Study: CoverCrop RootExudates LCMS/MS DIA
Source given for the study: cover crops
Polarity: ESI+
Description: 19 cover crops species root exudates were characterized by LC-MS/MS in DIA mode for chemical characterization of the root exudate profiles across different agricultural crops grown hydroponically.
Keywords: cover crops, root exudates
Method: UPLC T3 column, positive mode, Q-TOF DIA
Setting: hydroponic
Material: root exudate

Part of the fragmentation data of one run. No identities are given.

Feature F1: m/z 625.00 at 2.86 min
mz,intensity
70.0655,22
84.9603,21
86.0971,29
91.0544,21
96.0454,24
115.0542,39
116.0693,36
120.0806,48
127.0538,25
131.0500,22
136.0645,27
143.0746,31
144.0801,92
145.0658,69
160.0759,24
188.1072,100
201.0470,24
213.1235,45
261.1311,45
279.0941,28
307.1655,32
309.1805,61

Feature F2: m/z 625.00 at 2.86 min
mz,intensity
70.0654,38
84.9595,29
86.0966,42
91.0546,30
96.0447,38
108.0453,32
115.0539,43
116.0691,49
120.0808,73
143.0745,31
144.0798,79
145.0651,70
147.0453,31
150.0907,31
188.1076,100
201.0464,37
213.1235,60
261.1306,32
279.0939,41
307.1659,42
309.1808,95
410.1440,30

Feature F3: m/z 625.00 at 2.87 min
mz,intensity
70.0655,31
84.9600,30
86.0967,43
96.0447,36
112.1130,27
115.0546,31
116.0703,45
120.0811,85
144.0807,39
145.0645,40
147.0448,26
150.0901,32
156.0666,28
168.0661,31
188.1071,56
201.0468,31
213.1237,52
279.0948,37
307.1652,33
309.1808,100
410.1456,32
486.1595,29

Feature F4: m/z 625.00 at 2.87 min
mz,intensity
70.0654,35
84.9599,29
86.0967,54
96.0449,40
112.1124,28
116.0704,41
120.0811,87
126.0557,27
136.0636,36
145.0634,25
150.0913,32
156.0679,30
164.1070,26
168.0663,31
188.1068,40
201.0475,30
213.1236,48
279.0947,40
307.1651,33
309.1808,100
410.1445,38
486.1587,46

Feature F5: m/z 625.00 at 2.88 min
mz,intensity
70.0654,31
84.9600,23
86.0969,46
96.0447,31
112.1124,22
116.0704,37
120.0812,68
136.0625,26
138.0557,20
147.0449,20
150.0912,34
168.0656,22
188.1067,23
201.0466,26
213.1239,36
279.0940,30
281.1474,21
307.1660,24
309.1810,100
310.1826,23
410.1458,38
486.1586,52

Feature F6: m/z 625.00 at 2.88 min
mz,intensity
70.0654,29
84.9600,19
86.0968,39
96.0448,25
112.1125,20
116.0706,32
120.0810,54
136.0643,27
150.0909,35
158.0966,20
164.1077,18
200.1308,18
201.0464,20
213.1236,35
279.0940,27
281.1469,21
307.1656,19
309.1811,100
310.1832,22
339.1911,19
410.1456,35
486.1580,51

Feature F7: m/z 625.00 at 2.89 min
mz,intensity
70.0652,26
84.9600,17
86.0964,36
96.0449,20
112.1122,18
116.0707,28
120.0810,38
150.0907,37
158.0963,19
164.1077,18
200.1322,17
201.0466,21
210.1132,16
213.1244,27
279.0944,25
281.1479,20
309.1807,100
310.1823,21
339.1914,17
357.2022,17
410.1453,36
486.1581,32

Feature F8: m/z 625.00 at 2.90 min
mz,intensity
70.0656,23
84.9603,16
86.0964,30
96.0445,21
112.1123,16
115.0540,16
116.0705,29
120.0807,34
136.0633,18
150.0907,34
158.0969,27
164.1071,16
201.0476,18
210.1128,18
213.1236,24
279.0944,22
309.1808,100
310.1824,19
339.1920,17
357.2022,18
410.1442,29
486.1595,19

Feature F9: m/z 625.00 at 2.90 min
mz,intensity
70.0650,24
84.9599,16
86.0971,31
91.0548,16
96.0451,22
112.1120,16
115.0545,18
116.0704,28
120.0810,34
136.0620,18
147.0444,16
150.0908,35
158.0963,33
201.0474,20
210.1130,17
213.1236,24
279.0942,26
309.1805,100
310.1820,22
339.1912,16
393.2438,16
410.1445,24

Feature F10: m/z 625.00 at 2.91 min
mz,intensity
70.0651,27
84.9599,18
86.0965,42
91.0543,19
96.0449,27
112.1122,19
115.0540,23
116.0700,33
120.0809,38
136.0626,21
143.0754,19
147.0444,19
150.0906,34
158.0961,43
201.0470,25
213.1237,29
279.0952,29
309.1810,100
310.1818,22
339.1918,18
357.2015,17
410.1450,22

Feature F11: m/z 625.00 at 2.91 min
mz,intensity
70.0657,36
84.9603,28
86.0966,52
91.0543,26
96.0449,46
112.1121,24
115.0539,30
116.0702,43
120.0811,56
143.0735,23
147.0442,24
150.0907,39
158.0964,68
190.1220,26
199.1808,24
201.0473,32
213.1232,35
279.0948,41
309.1811,100
310.1819,24
357.2015,23
393.2445,24

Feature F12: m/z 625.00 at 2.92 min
mz,intensity
70.0653,34
84.9599,31
86.0966,57
91.0544,34
96.0445,62
112.1123,31
115.0538,43
116.0702,52
120.0806,67
121.0288,22
136.0619,33
143.0737,34
147.0449,35
150.0916,38
158.0960,89
190.1227,32
199.1811,22
201.0465,34
213.1237,45
279.0941,45
309.1810,100
393.2450,28

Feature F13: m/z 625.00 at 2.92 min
mz,intensity
70.0653,33
84.9602,35
86.0968,63
91.0548,42
96.0448,94
112.1119,34
115.0539,46
116.0702,57
120.0809,77
136.0634,44
143.0736,33
147.0443,45
150.0909,35
158.0967,100
169.0759,27
190.1230,37
201.0462,36
213.1242,44
279.0945,50
309.1815,86
318.1349,35
393.2460,33

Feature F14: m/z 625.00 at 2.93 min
mz,intensity
70.0654,29
84.9600,31
86.0966,50
91.0545,49
96.0446,87
112.1122,30
115.0542,40
116.0704,54
119.0497,26
120.0808,71
136.0634,31
143.0743,35
147.0448,55
158.0964,100
169.0753,27
190.1227,32
201.0476,30
213.1244,38
279.0938,35
309.1804,64
318.1348,45
393.2471,28

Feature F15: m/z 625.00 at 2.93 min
mz,intensity
70.0657,20
84.9602,25
86.0967,41
91.0545,54
96.0448,61
112.1127,25
115.0541,37
116.0702,41
119.0495,30
120.0808,61
136.0679,43
143.0735,31
147.0451,59
158.0962,100
169.0759,24
190.1229,22
201.0464,26
213.1233,29
279.0937,30
309.1806,47
318.1338,44
393.2471,22

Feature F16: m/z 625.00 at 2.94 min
mz,intensity
84.9601,25
86.0967,36
91.0547,52
96.0448,44
112.1130,24
115.0543,41
116.0708,39
119.0496,28
120.0811,64
136.0676,40
143.0740,35
147.0444,57
157.0888,18
158.0966,100
169.0758,22
201.0465,21
213.1234,24
279.0943,28
309.1806,40
318.1341,33
343.1659,20
393.2463,22

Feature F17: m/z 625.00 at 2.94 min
mz,intensity
70.0654,18
84.9600,26
86.0971,41
91.0544,43
96.0448,26
112.1127,27
115.0543,44
116.0697,45
119.0494,23
120.0805,62
136.0651,32
143.0741,32
147.0453,49
158.0967,100
169.0762,26
201.0463,23
213.1237,27
279.0938,32
309.1814,36
318.1361,26
343.1664,20
393.2462,20

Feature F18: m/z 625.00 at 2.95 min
mz,intensity
70.0655,25
84.9600,36
86.0968,68
91.0543,44
96.0450,28
112.1117,30
115.0545,67
116.0702,63
120.0809,80
143.0743,36
147.0448,43
158.0964,100
169.0748,33
170.0610,26
199.1808,27
201.0475,37
213.1233,35
279.0942,43
309.1811,44
318.1345,24
343.1628,32
393.2466,28

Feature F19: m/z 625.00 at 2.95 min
mz,intensity
70.0656,30
84.9597,43
86.0967,79
91.0541,41
112.1124,45
115.0544,81
116.0704,79
120.0808,100
136.0625,43
136.0762,29
142.0646,30
143.0743,35
147.0448,37
158.0964,80
169.0761,54
170.0599,35
199.1810,32
201.0471,42
213.1237,40
279.0941,44
309.1809,44
343.1654,45

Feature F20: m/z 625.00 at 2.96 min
mz,intensity
70.0654,28
84.9599,40
86.0967,71
91.0548,30
112.1124,36
115.0541,69
116.0702,73
120.0810,100
136.0630,40
136.0748,28
142.0658,29
158.0966,47
169.0759,50
170.0598,32
199.1814,28
201.0471,41
201.1236,24
213.1234,40
279.0941,50
309.1822,34
343.1649,49
393.2462,28

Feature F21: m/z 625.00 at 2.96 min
mz,intensity
70.0653,23
84.9598,31
86.0968,54
91.0544,20
103.0545,19
112.1122,31
115.0544,48
116.0705,64
120.0809,100
136.0638,33
136.0763,21
142.0654,20
158.0951,22
169.0758,40
170.0603,24
201.0465,29
201.1223,19
213.1235,27
279.0938,38
309.1807,22
343.1659,41
393.2465,19

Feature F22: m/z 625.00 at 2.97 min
mz,intensity
70.0652,19
84.9599,27
86.0967,45
91.0539,17
103.0538,16
112.1126,33
115.0544,32
116.0704,51
120.0808,100
136.0636,28
136.0756,16
158.0960,18
169.0752,39
201.0471,31
201.1238,16
213.1237,24
279.0939,34
281.1476,16
309.1803,18
343.1661,32
366.1993,17
393.2464,16

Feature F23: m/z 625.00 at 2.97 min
mz,intensity
70.0655,22
84.9599,25
86.0967,46
91.0545,18
103.0546,16
112.1124,29
115.0541,23
116.0707,56
120.0810,100
121.0288,16
130.0515,16
136.0688,44
169.0760,41
201.0476,24
201.1235,16
213.1231,25
279.0945,31
281.1473,20
309.1818,15
343.1656,34
366.1989,23
393.2475,19

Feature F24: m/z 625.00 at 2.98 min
mz,intensity
70.0650,25
84.9599,29
86.0967,56
91.0539,20
112.1124,36
115.0541,25
116.0706,68
120.0809,100
121.0296,19
136.0692,60
138.0552,19
169.0764,62
200.1388,20
201.0467,33
201.1236,22
213.1236,33
279.0949,42
281.1478,42
309.1814,19
343.1650,39
366.1994,30
393.2472,21

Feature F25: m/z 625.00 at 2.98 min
mz,intensity
70.0655,39
84.9604,47
86.0968,98
91.0547,32
112.1125,48
114.0919,30
115.0537,33
116.0711,100
120.0809,92
136.0729,68
138.0555,32
169.0764,100
200.1380,36
201.0474,47
201.1236,35
213.1235,57
279.0943,60
281.1481,65
343.1656,54
345.1535,28
366.1990,36
393.2461,30

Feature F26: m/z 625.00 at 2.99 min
mz,intensity
70.0655,40
84.9602,46
86.0967,100
91.0545,31
112.1124,52
115.0539,28
116.0706,98
120.0809,69
136.0700,92
138.0554,33
150.0909,25
169.0755,92
200.1380,35
201.0471,42
201.1249,33
213.1235,55
279.0936,50
281.1481,58
343.1651,37
365.1786,27
366.1972,37
393.2461,28

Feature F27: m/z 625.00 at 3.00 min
mz,intensity
70.0654,38
84.9599,37
86.0967,100
91.0544,35
112.1124,42
116.0705,93
120.0809,53
136.0628,32
136.0748,70
169.0768,69
200.1389,35
201.0469,38
201.1231,32
213.1238,52
279.0948,50
281.1483,35
309.1808,30
343.1666,38
366.1990,33
393.2467,26
411.2139,28
437.1938,27

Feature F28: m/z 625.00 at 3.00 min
mz,intensity
70.0653,32
84.9598,35
86.0968,100
91.0543,31
112.1123,39
116.0706,90
120.0811,50
136.0636,29
136.0738,90
150.0920,30
169.0758,42
200.1366,35
201.0475,47
201.1226,33
213.1239,50
279.0941,54
309.1812,33
315.1346,27
319.1377,25
343.1659,31
366.1981,26
393.2477,32

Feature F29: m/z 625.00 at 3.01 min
mz,intensity
70.0655,29
84.9599,38
86.0968,94
91.0544,32
112.1121,34
116.0708,87
120.0809,53
136.0735,100
150.0912,26
156.1387,37
174.1499,30
200.1371,34
201.0474,44
201.1244,27
213.1230,51
279.0946,53
309.1805,38
315.1341,42
343.1667,33
365.1797,28
411.2132,29
477.1870,28

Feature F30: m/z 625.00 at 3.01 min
mz,intensity
70.0651,31
84.9600,37
86.0967,100
91.0546,31
112.1125,34
116.0707,96
120.0807,60
136.0727,90
150.0914,30
156.1384,48
174.1489,43
200.1380,33
201.0471,46
213.1232,61
279.0953,60
309.1804,38
315.1344,49
319.1367,34
343.1639,34
393.2481,31
411.2133,35
477.1866,34
